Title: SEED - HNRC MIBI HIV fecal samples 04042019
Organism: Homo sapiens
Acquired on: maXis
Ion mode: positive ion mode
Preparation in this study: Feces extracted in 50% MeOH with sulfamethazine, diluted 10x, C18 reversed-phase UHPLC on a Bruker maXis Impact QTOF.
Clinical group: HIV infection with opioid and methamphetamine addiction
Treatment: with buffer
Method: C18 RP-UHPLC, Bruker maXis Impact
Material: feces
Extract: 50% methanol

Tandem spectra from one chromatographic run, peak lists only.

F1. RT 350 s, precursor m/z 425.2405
109.1007 ... 7,
138.1303 ... 5,
159.1153 ... 6,
161.1343 ... 5,
272.1242 ... 100,
273.1280 ... 9,
423.1111 ... 6,
425.2393 ... 72

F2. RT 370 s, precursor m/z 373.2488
98.0599 ... 6,
219.1478 ... 10,
355.2383 ... 100,
356.2401 ... 27,
373.2473 ... 8

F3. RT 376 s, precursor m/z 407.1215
293.1363 ... 5,
405.2626 ... 100,
407.1188 ... 56

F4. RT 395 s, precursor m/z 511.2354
161.1344 ... 7,
451.2203 ... 8,
452.2234 ... 22,
453.2265 ... 7,
493.2258 ... 5,
511.2357 ... 100

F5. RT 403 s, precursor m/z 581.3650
558.0186 ... 3,
581.3648 ... 100

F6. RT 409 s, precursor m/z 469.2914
90.9790 ... 6,
95.0844 ... 5,
98.9840 ... 28,
107.0834 ... 8,
121.0995 ... 8,
133.1006 ... 6,
155.0093 ... 100,
156.0144 ... 6,
173.0200 ... 11,
175.1451 ... 6,
177.1645 ... 5,
189.1632 ... 12,
235.1695 ... 9,
271.2085 ... 5,
317.2124 ... 7,
380.2821 ... 4,
413.2034 ... 4,
421.2670 ... 27,
422.2738 ... 5,
425.3511 ... 5,
467.3057 ... 8

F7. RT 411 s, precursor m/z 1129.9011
149.1330 ... 3,
163.1479 ... 3,
169.1216 ... 3,
177.1636 ... 3,
195.1375 ... 3,
209.1525 ... 2,
223.1691 ... 3,
245.2261 ... 3,
249.1847 ... 3,
263.2002 ... 3,
323.2728 ... 4,
341.2841 ... 15,
342.2874 ... 4,
359.2946 ... 100,
360.2983 ... 27,
361.3012 ... 4

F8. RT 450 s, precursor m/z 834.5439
283.0190 ... 56,
284.0216 ... 8,
348.2879 ... 19,
349.2912 ... 7,
428.2381 ... 3,
462.2128 ... 3,
552.5435 ... 10,
553.5469 ... 4,
574.5170 ... 99,
575.5206 ... 47,
576.5243 ... 9,
592.5267 ... 9,
593.5287 ... 3,
654.4728 ... 3,
834.5475 ... 100

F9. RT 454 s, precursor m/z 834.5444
133.0893 ... 2,
265.0125 ... 4,
283.0187 ... 56,
284.0148 ... 2,
348.2881 ... 22,
349.2952 ... 5,
428.2376 ... 2,
552.5406 ... 11,
553.5358 ... 6,
574.5183 ... 100,
575.5206 ... 43,
576.5215 ... 5,
592.5302 ... 11,
593.5311 ... 7,
654.4830 ... 4,
655.5024 ... 2,
834.5466 ... 91

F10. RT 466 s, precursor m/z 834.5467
283.0182 ... 57,
284.0237 ... 5,
348.2876 ... 26,
349.2906 ... 4,
362.2996 ... 2,
428.2507 ... 2,
552.5403 ... 10,
553.5345 ... 5,
574.5177 ... 98,
575.5228 ... 36,
576.5217 ... 8,
592.5226 ... 8,
593.5296 ... 3,
654.4868 ... 3,
672.4937 ... 2,
834.5466 ... 100

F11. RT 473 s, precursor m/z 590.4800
123.1173 ... 4,
124.0057 ... 34,
137.1302 ... 4,
138.0210 ... 3,
185.9903 ... 5,
236.2357 ... 12,
252.2687 ... 13,
256.2650 ... 5,
264.2699 ... 10,
301.1547 ... 6,
325.2149 ... 5,
334.2409 ... 100,
335.2444 ... 22,
336.2389 ... 8,
348.2537 ... 8,
352.2513 ... 69,
353.2572 ... 14,
366.2616 ... 5,
554.3354 ... 4,
572.4766 ... 20,
573.4703 ... 8,
587.3394 ... 4,
587.4312 ... 4,
588.4034 ... 3,
590.4796 ... 4

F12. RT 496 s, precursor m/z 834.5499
265.0114 ... 5,
282.2803 ... 3,
283.0172 ... 50,
284.0213 ... 3,
285.0241 ... 3,
348.2880 ... 32,
349.2955 ... 8,
400.3211 ... 3,
552.5370 ... 11,
553.5421 ... 3,
554.5397 ... 3,
574.5176 ... 100,
575.5199 ... 34,
576.5241 ... 4,
592.5233 ... 9,
593.5213 ... 3,
655.4861 ... 5,
668.6503 ... 3,
672.4938 ... 8,
673.5019 ... 4,
674.4962 ... 3,
752.5200 ... 3,
834.5444 ... 84

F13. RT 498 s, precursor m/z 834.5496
117.0901 ... 4,
282.9817 ... 2,
283.0166 ... 47,
284.0214 ... 6,
348.2889 ... 21,
349.2922 ... 5,
552.5388 ... 7,
553.5410 ... 5,
574.5154 ... 92,
575.5197 ... 42,
576.5270 ... 7,
592.5272 ... 10,
593.5325 ... 5,
652.6339 ... 3,
654.4857 ... 4,
672.4918 ... 9,
673.4946 ... 3,
751.5348 ... 2,
834.5464 ... 100

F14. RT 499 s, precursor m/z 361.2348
359.2253 ... 4,
361.2347 ... 100

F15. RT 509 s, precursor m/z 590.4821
95.0861 ... 9,
124.0067 ... 17,
236.2399 ... 23,
252.2678 ... 11,
264.2697 ... 26,
299.1393 ... 5,
301.1564 ... 7,
334.2418 ... 100,
335.2466 ... 20,
348.2519 ... 7,
352.2507 ... 46,
353.2538 ... 19,
354.2489 ... 7,
454.3338 ... 6,
572.4743 ... 8,
573.4714 ... 8,
587.5340 ... 7

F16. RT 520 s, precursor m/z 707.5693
184.0721 ... 3,
322.3066 ... 4,
340.3222 ... 16,
341.3241 ... 3,
548.5363 ... 5,
549.5433 ... 5,
566.5506 ... 100,
567.5543 ... 48,
568.5577 ... 10,
648.4619 ... 6,
649.4674 ... 3

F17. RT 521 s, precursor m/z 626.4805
104.9606 ... 2,
292.2612 ... 2,
331.1024 ... 9,
331.9522 ... 2,
343.1039 ... 4,
356.2222 ... 5,
374.2360 ... 10,
394.9753 ... 2,
413.9774 ... 2,
477.9891 ... 2,
478.9942 ... 5,
540.0035 ... 5,
541.0080 ... 11,
542.0089 ... 3,
559.0243 ... 6,
606.6216 ... 2,
608.4627 ... 8,
622.0300 ... 3,
622.9493 ... 2,
623.0331 ... 100,
624.0346 ... 26,
626.4791 ... 4

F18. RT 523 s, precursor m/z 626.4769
292.2653 ... 2,
331.1025 ... 19,
332.1082 ... 3,
343.1031 ... 7,
351.9654 ... 2,
356.2224 ... 7,
374.2303 ... 5,
393.9784 ... 2,
478.9895 ... 3,
540.0060 ... 3,
541.0099 ... 11,
542.0162 ... 4,
559.0174 ... 5,
608.4623 ... 8,
609.4701 ... 5,
622.0216 ... 2,
622.9451 ... 2,
623.0321 ... 100,
624.0356 ... 29,
626.4780 ... 3

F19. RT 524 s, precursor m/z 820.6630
264.2655 ... 4,
340.3224 ... 8,
548.5328 ... 3,
560.5034 ... 4,
561.5100 ... 2,
566.5510 ... 100,
567.5532 ... 2,
638.6152 ... 2,
645.4865 ... 3,
663.4955 ... 3,
817.4963 ... 8,
818.5061 ... 4,
820.6646 ... 82

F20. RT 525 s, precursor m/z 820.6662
264.2687 ... 4,
282.2842 ... 3,
283.0176 ... 3,
322.3122 ... 3,
340.3203 ... 9,
548.5420 ... 4,
560.4995 ... 4,
561.4988 ... 3,
566.5515 ... 100,
567.5615 ... 3,
638.6144 ... 4,
639.5964 ... 3,
645.4813 ... 4,
656.6161 ... 3,
663.4930 ... 2,
817.5016 ... 6,
818.5031 ... 5,
820.6657 ... 100

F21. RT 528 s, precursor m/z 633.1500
223.0631 ... 13,
224.0645 ... 3,
225.0436 ... 4,
227.0367 ... 3,
264.2661 ... 6,
265.2698 ... 3,
266.9971 ... 4,
268.9955 ... 3,
281.0465 ... 3,
283.0464 ... 6,
285.0096 ... 7,
286.0103 ... 5,
287.0118 ... 4,
299.0653 ... 3,
300.0587 ... 4,
301.0621 ... 5,
302.0547 ... 3,
332.1053 ... 4,
355.0711 ... 10,
356.0686 ... 10,
357.0693 ... 19,
358.0682 ... 7,
361.0213 ... 4,
371.1076 ... 4,
374.0988 ... 3,
538.5232 ... 3,
630.5904 ... 3,
633.1511 ... 100

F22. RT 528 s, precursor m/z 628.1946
73.0491 ... 7,
207.0294 ... 7,
223.0618 ... 56,
224.0656 ... 9,
225.0426 ... 26,
266.9995 ... 15,
281.0512 ... 10,
285.0074 ... 36,
286.0082 ... 8,
297.0804 ... 7,
299.0630 ... 43,
300.0644 ... 10,
331.1059 ... 10,
341.0157 ... 12,
342.0182 ... 8,
355.0687 ... 100,
356.0693 ... 35,
356.2208 ... 9,
357.0701 ... 30,
359.0261 ... 14,
371.0994 ... 23,
374.2337 ... 22,
429.0881 ... 11,
608.4681 ... 11,
609.4702 ... 8,
625.3897 ... 25,
626.3983 ... 17,
626.4761 ... 9

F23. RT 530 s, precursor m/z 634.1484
264.2744 ... 24,
333.1194 ... 15,
348.2605 ... 9,
355.0698 ... 9,
356.0658 ... 8,
357.0657 ... 8,
358.0669 ... 17,
538.5206 ... 21,
631.5695 ... 8,
632.4919 ... 9,
632.5742 ... 9,
634.1539 ... 100

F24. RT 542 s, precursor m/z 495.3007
493.3132 ... 31,
495.3012 ... 100

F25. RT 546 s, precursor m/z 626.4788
355.0699 ... 2,
370.2385 ... 3,
374.2310 ... 2,
388.2486 ... 3,
394.9738 ... 2,
456.9986 ... 2,
477.9944 ... 2,
478.9983 ... 3,
540.0038 ... 3,
541.0123 ... 8,
559.0292 ... 4,
560.0132 ... 2,
608.4673 ... 5,
609.4698 ... 2,
622.0315 ... 4,
623.0327 ... 100,
624.0329 ... 23,
626.4766 ... 7

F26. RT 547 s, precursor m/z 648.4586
114.0675 ... 3,
262.2545 ... 8,
264.2677 ... 22,
265.2737 ... 4,
282.2781 ... 7,
552.5350 ... 3,
646.4819 ... 3,
648.4625 ... 100

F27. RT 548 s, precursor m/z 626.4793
331.9549 ... 2,
355.0728 ... 2,
370.2422 ... 4,
388.2514 ... 5,
416.9724 ... 3,
456.9916 ... 2,
476.9955 ... 3,
478.9915 ... 5,
540.0135 ... 2,
541.0121 ... 9,
542.0093 ... 3,
559.0169 ... 3,
608.4698 ... 6,
609.4767 ... 2,
622.0279 ... 3,
623.0336 ... 100,
624.0347 ... 25,
626.4861 ... 3

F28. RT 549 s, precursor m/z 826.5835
252.2704 ... 4,
264.2696 ... 10,
265.2552 ... 3,
266.2848 ... 7,
278.2847 ... 6,
282.2785 ... 9,
283.2781 ... 2,
286.0680 ... 3,
300.2894 ... 10,
318.2994 ... 6,
322.3092 ... 2,
340.3226 ... 10,
368.3885 ... 2,
508.3002 ... 6,
548.5428 ... 3,
566.4330 ... 2,
566.5505 ... 100,
567.5540 ... 37,
568.5573 ... 7,
632.6338 ... 5,
648.6254 ... 5,
650.6458 ... 35,
651.6461 ... 10,
668.6531 ... 24,
669.6603 ... 6,
824.6674 ... 6

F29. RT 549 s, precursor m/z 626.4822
225.0449 ... 2,
278.2450 ... 3,
290.9432 ... 2,
292.2603 ... 3,
353.9512 ... 2,
355.0715 ... 3,
370.2424 ... 6,
374.2360 ... 3,
388.2494 ... 6,
413.9758 ... 2,
414.9868 ... 2,
456.9900 ... 4,
476.9973 ... 2,
478.0000 ... 3,
478.9898 ... 4,
528.5133 ... 3,
540.0134 ... 3,
541.0101 ... 12,
542.0137 ... 5,
559.0251 ... 5,
608.4693 ... 5,
622.0334 ... 5,
623.0325 ... 100,
624.0342 ... 24,
626.4829 ... 3

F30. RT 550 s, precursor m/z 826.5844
252.2678 ... 5,
262.2531 ... 2,
264.2675 ... 12,
266.2830 ... 8,
278.2835 ... 4,
282.2767 ... 12,
286.0676 ... 4,
300.2893 ... 11,
318.3033 ... 7,
340.3246 ... 7,
494.2899 ... 5,
508.2995 ... 5,
548.5378 ... 3,
566.5508 ... 100,
567.5552 ... 44,
568.5590 ... 9,
631.6135 ... 3,
632.6351 ... 7,
633.6300 ... 2,
648.6269 ... 5,
649.6298 ... 4,
650.6467 ... 39,
651.6478 ... 10,
666.6437 ... 3,
668.6537 ... 29,
669.6583 ... 6,
822.6728 ... 4,
824.6551 ... 10

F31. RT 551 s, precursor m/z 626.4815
115.0875 ... 2,
289.9435 ... 2,
355.0743 ... 3,
356.2221 ... 3,
370.2403 ... 6,
374.2269 ... 3,
388.2486 ... 4,
394.9727 ... 3,
415.9671 ... 2,
456.9848 ... 2,
476.9985 ... 2,
477.9890 ... 3,
478.9942 ... 6,
540.0038 ... 3,
541.0092 ... 7,
559.0172 ... 5,
560.0187 ... 2,
608.4668 ... 8,
609.4742 ... 3,
622.0209 ... 4,
623.0330 ... 100,
624.0341 ... 35,
626.4735 ... 4

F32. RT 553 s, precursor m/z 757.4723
207.9924 ... 7,
417.2731 ... 5,
515.2502 ... 5,
590.4757 ... 5,
615.5087 ... 4,
631.5028 ... 9,
659.5012 ... 33,
660.5026 ... 14,
661.5002 ... 6,
677.5121 ... 14,
704.6102 ... 4,
755.6120 ... 4,
757.4758 ... 100

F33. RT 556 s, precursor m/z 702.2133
167.0523 ... 10,
184.0737 ... 17,
223.0628 ... 50,
224.0652 ... 9,
225.0426 ... 13,
239.0913 ... 9,
266.9960 ... 11,
281.0510 ... 31,
285.0070 ... 28,
286.0122 ... 9,
297.0818 ... 10,
299.0628 ... 35,
341.0201 ... 19,
355.0686 ... 100,
356.0707 ... 47,
357.0684 ... 24,
359.0276 ... 38,
360.0255 ... 10,
361.0258 ... 9,
371.1021 ... 24,
372.1021 ... 10,
429.0877 ... 15,
430.0859 ... 10,
431.0811 ... 9,
445.1149 ... 15,
566.5515 ... 12,
648.4595 ... 11,
649.4684 ... 10

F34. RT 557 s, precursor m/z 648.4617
184.8873 ... 3,
207.0009 ... 4,
252.2703 ... 4,
262.2479 ... 6,
264.2691 ... 29,
265.2679 ... 3,
282.2818 ... 7,
298.2675 ... 3,
552.5425 ... 3,
628.6035 ... 5,
648.4598 ... 100

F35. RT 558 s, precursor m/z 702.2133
73.0474 ... 15,
149.0445 ... 10,
223.0634 ... 36,
224.0638 ... 11,
225.0472 ... 7,
267.0015 ... 15,
281.0516 ... 21,
282.0531 ... 8,
285.0089 ... 29,
297.0764 ... 9,
299.0603 ... 30,
300.0603 ... 10,
341.0196 ... 16,
342.0191 ... 7,
355.0718 ... 100,
356.0710 ... 38,
357.0701 ... 15,
359.0294 ... 47,
360.0269 ... 12,
371.1000 ... 30,
372.1025 ... 9,
373.0881 ... 8,
429.0883 ... 35,
430.0908 ... 8,
431.0843 ... 8,
445.1197 ... 8,
566.5519 ... 7,
648.4674 ... 14

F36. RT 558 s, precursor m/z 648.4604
173.0191 ... 3,
262.2539 ... 11,
264.2687 ... 26,
265.2723 ... 5,
317.0617 ... 3,
552.5358 ... 5,
601.5377 ... 3,
648.4597 ... 100

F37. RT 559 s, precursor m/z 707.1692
142.9402 ... 4,
223.0603 ... 7,
225.0574 ... 4,
287.0031 ... 6,
298.0767 ... 3,
299.0592 ... 4,
300.0686 ... 5,
301.0661 ... 6,
341.0180 ... 5,
343.0164 ... 4,
355.0687 ... 6,
356.0689 ... 7,
357.0702 ... 14,
358.0701 ... 4,
361.0208 ... 7,
372.1010 ... 4,
373.0999 ... 4,
431.0897 ... 5,
566.5528 ... 18,
567.5536 ... 10,
579.3657 ... 5,
648.4602 ... 24,
649.4631 ... 11,
650.4653 ... 7,
704.6179 ... 30,
705.5155 ... 5,
705.6182 ... 22,
707.1692 ... 100

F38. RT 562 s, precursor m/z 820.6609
264.2666 ... 8,
266.2856 ... 6,
282.2769 ... 3,
284.2946 ... 4,
290.2831 ... 4,
348.2822 ... 3,
508.3048 ... 5,
566.5448 ... 16,
626.6413 ... 3,
636.6143 ... 4,
637.6359 ... 6,
638.5990 ... 4,
639.6050 ... 2,
648.4602 ... 5,
649.4643 ... 4,
656.6279 ... 4,
704.6201 ... 12,
705.6237 ... 5,
817.4910 ... 3,
818.4962 ... 3,
820.6629 ... 100

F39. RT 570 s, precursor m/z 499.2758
232.1326 ... 4,
497.2848 ... 5,
499.2752 ... 100

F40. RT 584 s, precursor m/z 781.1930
167.0557 ... 6,
223.0668 ... 6,
224.0672 ... 4,
225.0453 ... 3,
225.0620 ... 4,
264.2708 ... 5,
281.0513 ... 7,
282.0526 ... 6,
285.0126 ... 6,
286.0081 ... 3,
297.0790 ... 3,
299.0653 ... 9,
300.0633 ... 9,
301.0687 ... 3,
355.0715 ... 11,
356.0688 ... 18,
357.0702 ... 15,
358.0769 ... 3,
359.0267 ... 8,
360.0334 ... 9,
361.0269 ... 7,
372.1019 ... 3,
373.0965 ... 5,
374.0993 ... 3,
431.0847 ... 5,
681.4971 ... 4,
779.6235 ... 3,
781.1872 ... 100

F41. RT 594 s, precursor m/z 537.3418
95.0846 ... 4,
105.0712 ... 3,
264.2707 ... 3,
282.2794 ... 22,
283.2834 ... 6,
299.3041 ... 3,
535.2704 ... 3,
537.3412 ... 100

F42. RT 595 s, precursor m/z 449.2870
158.9570 ... 2,
187.0358 ... 17,
205.0459 ... 2,
337.1621 ... 4,
447.2668 ... 6,
449.2857 ... 100

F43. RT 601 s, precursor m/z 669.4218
252.2677 ... 3,
264.2662 ... 12,
265.2728 ... 3,
282.2828 ... 10,
283.2791 ... 5,
300.2883 ... 11,
311.2961 ... 8,
318.3000 ... 4,
408.3863 ... 3,
648.6262 ... 15,
649.6392 ... 8,
652.6183 ... 6,
653.6273 ... 4,
666.6365 ... 3,
669.4172 ... 100

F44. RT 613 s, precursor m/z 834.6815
264.2672 ... 1,
834.6807 ... 100

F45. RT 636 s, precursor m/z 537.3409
264.2694 ... 14,
265.2712 ... 2,
281.2928 ... 2,
282.2794 ... 11,
283.2835 ... 3,
318.7889 ... 2,
535.3231 ... 2,
537.3417 ... 100

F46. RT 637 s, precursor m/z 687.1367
467.3039 ... 7,
683.6091 ... 4,
684.5599 ... 4,
685.4397 ... 22,
687.1337 ... 100

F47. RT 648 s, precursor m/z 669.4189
668.6124 ... 3,
669.4189 ... 100

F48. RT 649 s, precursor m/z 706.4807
89.0639 ... 3,
337.2357 ... 3,
360.0333 ... 3,
409.2744 ... 5,
706.4803 ... 100

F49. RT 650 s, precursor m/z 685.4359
282.2817 ... 1,
685.4365 ... 100

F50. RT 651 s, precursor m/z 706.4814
165.0916 ... 3,
224.0612 ... 3,
409.2677 ... 3,
495.2614 ... 4,
496.2771 ... 3,
551.3337 ... 10,
607.4018 ... 7,
663.4612 ... 7,
664.4632 ... 3,
703.7056 ... 3,
706.4803 ... 100

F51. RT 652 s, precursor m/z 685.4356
685.4357 ... 100
